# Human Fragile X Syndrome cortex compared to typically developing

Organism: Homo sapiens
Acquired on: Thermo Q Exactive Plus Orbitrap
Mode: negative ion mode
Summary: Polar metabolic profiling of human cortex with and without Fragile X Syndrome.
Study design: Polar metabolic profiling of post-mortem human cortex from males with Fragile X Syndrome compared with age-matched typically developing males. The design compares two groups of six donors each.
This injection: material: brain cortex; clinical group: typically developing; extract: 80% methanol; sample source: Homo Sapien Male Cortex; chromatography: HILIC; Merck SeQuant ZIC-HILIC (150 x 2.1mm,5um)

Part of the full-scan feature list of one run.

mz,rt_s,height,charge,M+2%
303.146,123,9.3e4,-,-
169.086,123,9.3e4,-,-
485.486,123,9.0e4,-,-
139.075,123,8.9e4,-,-
216.124,123,8.2e4,-,-
330.138,123,7.9e4,-,-
329.161,123,7.8e4,-,-
478.228,123,7.0e4,-,-
270.081,123,7.0e4,-,-
399.203,123,6.9e4,-,-
327.145,123,6.7e4,-,-
257.103,123,6.7e4,-,-
332.154,123,6.6e4,-,-
205.108,123,6.5e4,-,-
271.155,123,6.3e4,-,-
215.128,123,6.2e4,-,-
386.165,123,6.2e4,-,-
182.988,123,6.0e4,-,-
167.070,123,6.0e4,-,-
273.171,123,5.8e4,-,-
329.197,123,5.8e4,-,-
255.088,123,5.7e4,-,-
286.112,123,5.7e4,-,-
384.149,123,5.6e4,-,-
331.177,123,5.6e4,-,-
603.532,123,5.3e4,-,-
289.130,123,5.3e4,-,-
415.198,123,5.3e4,-,-
624.555,123,5.2e4,-,-
301.130,123,5.2e4,-,-
425.219,123,5.2e4,-,-
370.170,123,5.1e4,-,-
267.124,123,5.0e4,-,-
197.081,123,5.0e4,-,-
269.151,123,4.9e4,-,-
407.281,123,4.9e4,-,-
551.253,123,4.7e4,-,-
286.076,123,4.7e4,-,-
253.108,123,4.5e4,-,-
331.141,123,4.5e4,-,-
